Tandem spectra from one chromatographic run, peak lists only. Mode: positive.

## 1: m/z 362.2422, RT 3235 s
mass/charge         int
   158.9658           8
   226.9525           6
   360.3182          24
   362.2402         100

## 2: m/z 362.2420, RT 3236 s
mass/charge         int
   136.1123           7
   158.9611           9
   226.9614           6
   256.2668           4
   300.8899           3
   318.1316           4
   360.3244          11
   362.2414         100

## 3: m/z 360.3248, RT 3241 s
mass/charge         int
   158.9648          36
   226.9568          19
   301.2117          19
   360.3256         100

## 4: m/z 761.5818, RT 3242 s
mass/charge         int
   137.1347           7
   146.9866           5
   184.0736         100
   185.0781          15
   186.0749           5
   302.2184           6
   537.3249           7
   623.4860           8
   697.5334           6
   698.5448           6
   757.5588           7
   758.5635          13
   761.5848          26

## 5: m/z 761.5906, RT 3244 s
mass/charge         int
   124.9990           4
   146.9795           9
   184.0725         100
   185.0755          10
   514.4530           6
   574.4906           6
   624.5044           4
   638.4292           7
   757.5510          10
   758.4722           5
   758.5513          13
   758.5646          11
   759.5486           4
   761.6019          16

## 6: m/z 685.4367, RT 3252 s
mass/charge         int
   201.0966           7
   226.9489           4
   681.4075           6
   682.4489           6
   683.2540           7
   683.5061           5
   685.4365         100

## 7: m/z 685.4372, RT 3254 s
mass/charge         int
   226.9526           8
   430.9160           8
   617.5176           8
   683.7468           7
   685.4389         100

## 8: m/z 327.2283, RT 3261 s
mass/charge         int
   325.2630           5
   327.2296         100

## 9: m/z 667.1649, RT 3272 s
mass/charge         int
   135.0221           6
   158.9844          13
   226.9800          22
   325.2694           6
   327.2724         100
   328.2788          14
   329.2816          10
   384.4301          15
   395.2635          14
   463.2702          36
   464.2722          17
   599.2620          15
   664.5281          13
   664.8604          11
   665.0220          11
   665.4938           5
   665.6565          28

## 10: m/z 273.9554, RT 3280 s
mass/charge         int
   140.9191          48
   158.9305          56
   170.9237          12
   175.9252           7
   176.9386          20
   177.9551           7
   186.9223          16
   190.9434          11
   194.9044          12
   194.9401          11
   197.8942           6
   208.9598           8
   213.9306           6
   214.9176         100
   215.9176           9
   222.9400           7
   224.8926          10
   230.9255           8
   232.9282          82
   244.9440           7
   247.8983           6
   248.9366           9
   250.9379          40
   255.9501           8
   260.9307          12
   262.9256          10
   268.9491          13
   269.9220           7

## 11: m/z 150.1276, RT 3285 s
mass/charge         int
    50.0173           4
   106.0667           3
   107.0860           9
   108.0265           5
   110.0139           3
   111.0078           3
   115.9670           7
   116.9300           8
   120.0823           4
   121.0069           5
   121.0892          10
   122.0900           7
   130.0095           8
   132.0761           5
   133.9621           4
   133.9796           5
   134.0970          28
   134.9417           9
   134.9782           4
   135.1051         100
   135.9739           5
   136.1073          21
   136.9714           4
   137.1133           3
   142.9881           9
   148.1118           3
   150.1277          92

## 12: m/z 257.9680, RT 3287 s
mass/charge         int
   158.9260          19
   166.9448           9
   172.9362          11
   173.9422           8
   186.9191          12
   190.9465           9
   194.9097           8
   198.9283          32
   204.9336           9
   205.9256           8
   212.9173          22
   214.9199          15
   215.9115           8
   216.9399          16
   221.9326           9
   224.9407          12
   224.9735           8
   227.9234           8
   232.9301          22
   234.9501         100
   235.9507          16
   236.9478          15
   237.9207           9
   239.9547          10
   248.8785           8
   248.9361          13
   250.9345          17
   252.9529          10

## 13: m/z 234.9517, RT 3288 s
mass/charge         int
   128.9457           9
   140.9202          21
   150.9766          11
   156.9773          10
   158.9271          21
   166.9565          10
   168.9191          16
   172.9326          10
   175.9392          14
   176.9386          10
   182.9347          11
   184.9457          11
   186.9277          14
   191.9471          21
   192.9415          13
   193.9556          19
   194.9077          14
   194.9576          21
   196.9014          10
   198.9289          35
   199.9235          12
   202.9622          14
   208.9252          16
   212.9618          15
   214.9230          14
   216.9388          33
   218.9308          14
   234.9514         100

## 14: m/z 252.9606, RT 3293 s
mass/charge         int
   134.9381          10
   137.9924           9
   140.9155          19
   147.9250           9
   158.8611           9
   158.9271          26
   159.9078           9
   181.9729          13
   184.9756          12
   192.9196           9
   194.9118          22
   194.9458           9
   198.9273          40
   212.9189           9
   213.9297          11
   214.9169          21
   216.9400          53
   218.9387          10
   221.9264          10
   229.9044          12
   232.9279          18
   234.9499         100
   235.9491          22
   236.9482          21
   239.9333          23
   248.9423          13
   250.9310          13
   252.9588          16

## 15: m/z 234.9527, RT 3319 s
mass/charge         int
   116.9346           9
   130.9363          10
   132.9015          16
   135.9035           9
   146.9231           9
   155.9199           9
   156.9305           9
   160.9054           9
   164.9258          11
   168.9278          40
   182.9395          15
   186.9374          16
   191.9397          31
   194.9689          13
   198.9315          33
   198.9646          12
   200.9464          17
   205.9604           9
   210.9506          10
   211.9581           9
   212.9176          30
   213.9213          16
   216.9394          20
   218.9277          13
   219.9632          10
   222.9428           9
   232.9334          16
   234.9516         100

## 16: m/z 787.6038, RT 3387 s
mass/charge         int
   105.0021           3
   135.1177           4
   146.9902           5
   184.0735         100
   185.0769           9
   186.0803           3
   247.2514           3
   339.2829           4
   352.2791           4
   603.5351           7
   604.5389           6
   605.5401          13
   606.5460           7
   783.5756           4
   784.5885          13
   785.5716           8
   787.5989           6

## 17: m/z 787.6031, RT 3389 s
mass/charge         int
   104.1083           6
   109.0977           8
   146.9774           5
   184.0724         100
   185.0709           7
   265.2537           5
   341.2955           4
   468.2920           6
   603.5284           4
   604.5189           6
   604.5872           7
   605.5588          24
   606.5497           4
   607.5641           6
   722.7036           4
   782.5724           6
   783.5724           5
   784.5628          30
   784.5994          19
   785.5776          20
   787.6118          18

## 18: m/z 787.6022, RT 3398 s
mass/charge         int
   109.1024           6
   124.9980           4
   146.9797           4
   147.9831           5
   153.1205           6
   184.0733         100
   185.0858           4
   207.9964           5
   260.0369           4
   267.2691           5
   601.5182           5
   603.5406          16
   604.5135           6
   604.5557           9
   605.5540          18
   606.5519           5
   714.6832           5
   725.4843           4
   783.5858          16
   784.5758          25
   785.5781          19

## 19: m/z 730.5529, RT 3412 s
mass/charge         int
   179.9326           7
   184.0726         100
   185.0755          10
   339.2957           7
   510.8552           7
   728.5647           8

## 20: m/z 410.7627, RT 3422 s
mass/charge         int
   105.0014          10
   124.9984          11
   163.0124          28
   167.0396          10
   180.9608          11
   181.0294           9
   184.0672           9
   277.1695           9
   283.1594           9
   289.8663          11
   295.1931          11
   313.2030          11
   319.1936          48
   321.2127           9
   331.2139          17
   337.2051          65
   338.2138          21
   339.2213          38
   339.2692          12
   343.1943         100
   344.1973          22
   347.2349          10
   352.7928          11
   357.2301          10
   359.2406           9
   361.2046          26
   385.1194           9
   410.7620          26

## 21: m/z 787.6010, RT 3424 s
mass/charge         int
   104.1045           6
   125.0015           6
   146.9806           3
   184.0737         100
   185.0751           6
   186.0725           7
   312.2716           4
   343.1921           5
   504.3174           3
   603.5259           6
   605.5329           5
   606.5492           6
   649.5136           3
   749.6599           4
   783.5609           7
   784.5730          16
   785.6010           8
   787.6033          15

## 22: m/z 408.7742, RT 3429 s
mass/charge         int
   124.9996          19
   162.9460           9
   163.0152          27
   166.0673           6
   181.0253           7
   184.0753          17
   224.0966           8
   253.1015          10
   264.2662           8
   295.1931          15
   313.2062          27
   313.2643           6
   314.1996          14
   319.1949          27
   321.2124          18
   331.2111          30
   332.2226           7
   332.8502           8
   337.2066          37
   339.2231          19
   340.2235          11
   343.1940         100
   344.1999          15
   345.2268           7
   359.2459           8
   361.2065          13
   362.2105           9
   395.7681           8

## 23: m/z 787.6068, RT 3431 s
mass/charge         int
   146.9804           7
   184.0735         100
   185.0768          21
   185.9860           7
   186.0789           5
   265.2561           5
   478.3385          11
   530.3564           7
   578.5188           6
   578.7473           6
   601.5051           6
   603.5306           7
   605.5250          12
   641.6821           8
   741.6207           7
   783.5670          25
   784.5795          25
   785.5902          22
   785.6633           7

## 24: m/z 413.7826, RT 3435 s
mass/charge         int
   124.9995          19
   162.9458          11
   163.0140          33
   164.0168          19
   181.0272          21
   184.0719          15
   224.1041          14
   313.1978          12
   317.1822          11
   319.1952         100
   321.2095          23
   323.2279          19
   331.2137          13
   337.2063          71
   338.2081          21
   339.2160          26
   340.2273          17
   341.2316          17
   343.1958          66
   344.1985          32
   345.2090          13
   347.2151          15
   355.2149          14
   359.2485          11
   361.2115          16
   392.7700          11
   411.2656          13
   411.7612          15

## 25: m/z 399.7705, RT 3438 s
mass/charge         int
   104.1045          12
   125.0012          18
   163.0145          27
   166.0652          10
   206.1167          11
   214.9255          10
   233.1340          10
   240.0377          14
   242.1434          10
   295.1954          25
   313.2035          40
   314.2076          12
   319.1992          15
   321.2097          64
   322.2151          17
   331.2155          58
   332.2175          15
   337.1989          24
   338.2196           9
   339.2218         100
   340.2232          23
   343.1907          11
   347.2132          11
   357.2334          18
   359.2803          11
   367.1874          10
   378.2771          10
   399.7741          27

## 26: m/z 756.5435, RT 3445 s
mass/charge         int
   124.9963           6
   146.9785           6
   184.0729         100
   185.0726           7
   203.1785           7
   350.9035           5
   441.2527           5
   551.4893           9
   552.5427           7
   572.7559           6
   574.4689           6
   709.7694           7
   753.5189           6
   756.5408          16

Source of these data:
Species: Homo sapiens
MS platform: maXis
Study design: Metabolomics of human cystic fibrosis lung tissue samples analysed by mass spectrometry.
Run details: method: maXis instrument; clinical group: cystic fibrosis; material: lung tissue
Study: CysticFibrosis LungTissue
